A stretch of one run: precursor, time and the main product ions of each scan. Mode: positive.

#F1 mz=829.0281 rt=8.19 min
89.061 / 6; 133.087 / 17; 177.114 / 7; 309.282 / 100; 310.285 / 22

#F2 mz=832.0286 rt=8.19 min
89.061 / 5; 133.087 / 15; 177.114 / 5; 309.282 / 100; 310.285 / 22; 481.268 / 4; 828.499 / 7; 829.004 / 9; 829.508 / 6

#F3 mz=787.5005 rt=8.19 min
89.061 / 6; 133.087 / 13; 177.114 / 5; 184.075 / 14; 309.282 / 100; 310.285 / 21; 784.471 / 10; 784.974 / 10; 785.477 / 6

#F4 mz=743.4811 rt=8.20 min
89.061 / 5; 133.086 / 13; 177.114 / 5; 309.282 / 100; 310.286 / 25; 740.444 / 13; 740.946 / 9; 741.450 / 5

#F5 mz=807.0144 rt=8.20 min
89.061 / 5; 133.087 / 14; 177.113 / 6; 309.282 / 100; 310.285 / 22

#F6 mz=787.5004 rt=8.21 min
89.061 / 6; 133.087 / 13; 177.113 / 4; 184.074 / 16; 309.282 / 100; 310.285 / 21; 784.472 / 11; 784.977 / 10; 785.475 / 5

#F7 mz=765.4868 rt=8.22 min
89.061 / 6; 133.087 / 11; 177.114 / 6; 265.254 / 4; 309.282 / 100; 310.284 / 21; 762.457 / 9; 762.960 / 10; 763.466 / 5

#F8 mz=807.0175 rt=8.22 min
89.061 / 5; 133.087 / 14; 177.113 / 6; 309.282 / 100; 310.285 / 23

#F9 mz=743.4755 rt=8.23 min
89.061 / 6; 133.087 / 12; 309.282 / 100; 310.285 / 22; 311.288 / 5; 740.447 / 13; 740.947 / 11; 741.448 / 5

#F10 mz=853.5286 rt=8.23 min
89.061 / 5; 133.087 / 13; 177.113 / 6; 309.282 / 100; 310.286 / 23; 525.292 / 4; 831.509 / 4; 850.511 / 7; 851.019 / 9; 851.527 / 5; 853.522 / 68

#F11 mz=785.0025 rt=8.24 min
89.061 / 7; 133.087 / 15; 177.113 / 5; 184.075 / 17; 309.282 / 100; 310.285 / 21

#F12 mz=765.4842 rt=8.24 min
89.061 / 4; 133.087 / 12; 177.114 / 5; 265.255 / 4; 309.282 / 100; 310.286 / 22; 762.459 / 11; 762.961 / 9; 763.465 / 5

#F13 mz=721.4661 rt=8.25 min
89.061 / 7; 133.086 / 12; 265.256 / 5; 309.282 / 100; 310.287 / 22; 718.433 / 12; 718.934 / 9; 719.438 / 5

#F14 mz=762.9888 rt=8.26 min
89.061 / 4; 133.087 / 15; 177.113 / 4; 184.075 / 5; 309.282 / 100; 310.285 / 25

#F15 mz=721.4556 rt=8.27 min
89.061 / 7; 133.087 / 13; 265.256 / 5; 309.282 / 100; 310.286 / 28; 311.286 / 4; 718.434 / 11; 718.934 / 10; 719.440 / 5

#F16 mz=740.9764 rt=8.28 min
89.061 / 7; 133.087 / 12; 177.112 / 4; 309.282 / 100; 310.285 / 23

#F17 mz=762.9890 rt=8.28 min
89.060 / 5; 133.086 / 13; 177.113 / 5; 184.075 / 9; 265.255 / 4; 309.282 / 100; 310.285 / 21; 759.490 / 5

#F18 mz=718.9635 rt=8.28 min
89.059 / 6; 133.087 / 12; 265.257 / 5; 309.281 / 100; 310.285 / 20; 715.463 / 8; 716.467 / 6

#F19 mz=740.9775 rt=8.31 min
89.059 / 4; 133.087 / 17; 177.113 / 7; 309.281 / 100; 310.286 / 19; 738.452 / 4

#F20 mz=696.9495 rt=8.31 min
89.060 / 7; 133.088 / 16; 177.122 / 4; 309.282 / 100; 310.285 / 18; 437.239 / 5; 693.418 / 5

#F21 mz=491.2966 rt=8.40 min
93.071 / 7; 133.103 / 7; 238.096 / 8; 307.268 / 25; 309.278 / 8; 488.286 / 17; 488.769 / 7; 489.295 / 8; 491.294 / 100

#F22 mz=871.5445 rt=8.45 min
243.110 / 1; 307.267 / 6; 308.271 / 3; 309.279 / 3; 311.298 / 5; 575.513 / 1; 867.500 / 1; 868.026 / 2; 868.508 / 1; 871.548 / 100

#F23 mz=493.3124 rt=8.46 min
95.086 / 8; 133.087 / 9; 307.268 / 23; 308.268 / 8; 490.304 / 11; 491.298 / 16; 493.313 / 100

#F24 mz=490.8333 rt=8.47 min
123.117 / 46; 307.266 / 100; 308.269 / 41

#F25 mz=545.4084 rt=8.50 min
283.267 / 10; 545.408 / 100

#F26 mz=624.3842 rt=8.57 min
309.282 / 4; 540.012 / 10; 622.036 / 100; 624.384 / 10

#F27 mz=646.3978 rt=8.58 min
89.060 / 2; 133.089 / 5; 307.267 / 3; 309.281 / 52; 310.287 / 11; 311.297 / 9; 312.301 / 4; 349.187 / 3; 393.208 / 3; 525.297 / 3; 569.322 / 2; 643.389 / 4; 646.397 / 100

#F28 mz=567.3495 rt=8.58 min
89.061 / 2; 95.084 / 2; 99.045 / 2; 133.087 / 3; 282.283 / 2; 283.267 / 44; 284.269 / 7; 309.281 / 6; 564.338 / 3; 567.349 / 100

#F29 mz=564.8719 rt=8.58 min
89.061 / 6; 99.046 / 5; 133.087 / 7; 282.280 / 7; 283.267 / 100; 284.267 / 21; 309.283 / 33; 310.293 / 11; 563.011 / 4

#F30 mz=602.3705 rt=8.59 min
309.282 / 45; 310.286 / 9; 311.297 / 2; 599.362 / 2; 602.370 / 100

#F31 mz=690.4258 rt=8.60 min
89.061 / 2; 133.087 / 3; 309.282 / 50; 310.286 / 11; 690.424 / 100

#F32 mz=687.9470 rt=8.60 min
89.061 / 6; 133.087 / 10; 309.282 / 100; 310.285 / 23

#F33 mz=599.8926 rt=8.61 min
89.061 / 7; 99.044 / 4; 133.086 / 6; 155.071 / 5; 309.283 / 100; 310.285 / 28; 311.300 / 8; 569.360 / 4

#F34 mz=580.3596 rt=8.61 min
95.086 / 2; 155.072 / 2; 283.265 / 2; 309.282 / 39; 310.286 / 9; 393.215 / 2; 577.343 / 3; 577.854 / 2; 580.357 / 100

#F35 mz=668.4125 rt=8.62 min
133.087 / 2; 309.283 / 46; 310.286 / 10; 668.412 / 100

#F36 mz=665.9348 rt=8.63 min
89.061 / 4; 133.087 / 7; 309.282 / 100; 310.286 / 26

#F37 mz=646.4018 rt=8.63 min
133.088 / 2; 309.283 / 45; 310.286 / 10; 646.398 / 100

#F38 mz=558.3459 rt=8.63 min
99.044 / 2; 133.088 / 2; 155.072 / 2; 283.273 / 3; 309.283 / 45; 310.286 / 9; 311.293 / 2; 375.208 / 2; 555.838 / 2; 558.344 / 100

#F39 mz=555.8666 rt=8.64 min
95.087 / 5; 97.101 / 4; 265.260 / 4; 283.269 / 6; 309.282 / 100; 310.286 / 21

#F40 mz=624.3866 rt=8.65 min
309.283 / 32; 310.287 / 7; 477.997 / 4; 540.014 / 11; 622.038 / 100; 624.386 / 80

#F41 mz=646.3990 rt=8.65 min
133.087 / 3; 309.283 / 52; 310.287 / 12; 646.399 / 100

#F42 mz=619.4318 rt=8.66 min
89.061 / 5; 133.088 / 5; 309.283 / 100; 310.287 / 22; 393.976 / 5; 476.000 / 5; 477.996 / 10; 540.014 / 28; 558.024 / 11

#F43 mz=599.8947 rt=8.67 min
133.088 / 6; 309.283 / 100; 310.287 / 22

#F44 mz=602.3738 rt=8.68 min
89.062 / 2; 309.284 / 39; 310.287 / 9; 599.363 / 2; 602.373 / 100

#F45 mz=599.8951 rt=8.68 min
133.087 / 6; 309.284 / 100; 310.287 / 22

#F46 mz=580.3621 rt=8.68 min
309.284 / 40; 310.287 / 9; 580.360 / 100

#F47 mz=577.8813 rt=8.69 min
133.088 / 5; 309.283 / 100; 310.287 / 21

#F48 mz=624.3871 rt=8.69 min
309.283 / 12; 540.014 / 9; 622.038 / 100

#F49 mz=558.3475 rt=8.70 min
309.284 / 43; 310.287 / 10; 555.341 / 2; 558.346 / 100

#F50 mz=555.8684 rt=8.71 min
133.088 / 5; 309.284 / 100; 310.287 / 21

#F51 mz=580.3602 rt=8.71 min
133.088 / 5; 309.283 / 89; 310.287 / 22; 580.360 / 100

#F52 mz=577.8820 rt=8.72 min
89.061 / 4; 133.087 / 7; 309.283 / 100; 310.287 / 21

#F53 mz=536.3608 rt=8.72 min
309.284 / 100; 310.288 / 23; 533.323 / 5; 533.826 / 4

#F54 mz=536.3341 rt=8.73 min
89.062 / 2; 309.284 / 49; 310.287 / 11; 533.324 / 3; 533.827 / 2; 536.333 / 100

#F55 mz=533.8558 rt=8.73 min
133.088 / 5; 309.284 / 100; 310.287 / 23

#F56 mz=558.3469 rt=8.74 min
89.062 / 4; 133.087 / 6; 309.284 / 100; 310.287 / 21; 558.347 / 25

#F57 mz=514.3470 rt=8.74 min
89.061 / 4; 133.087 / 5; 309.284 / 100; 310.287 / 25; 511.309 / 7; 511.813 / 7

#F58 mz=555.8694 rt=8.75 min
133.087 / 7; 309.284 / 100; 310.287 / 21

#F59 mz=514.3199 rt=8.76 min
133.087 / 4; 309.284 / 85; 310.287 / 18; 511.311 / 6; 511.812 / 4; 514.320 / 100

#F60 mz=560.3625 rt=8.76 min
133.088 / 2; 309.284 / 43; 310.287 / 10; 393.213 / 2; 558.349 / 3; 558.847 / 2; 560.363 / 100

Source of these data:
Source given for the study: food metagenome
Mass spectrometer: maXis
Material: Burrito_with_beans_meatless
Food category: food_source_complex
Extract: ethanol-water (19:1)
Method: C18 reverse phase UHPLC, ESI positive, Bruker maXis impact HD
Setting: solid material, frozen
Title: GFOP - Food - Beverage - Data set 1
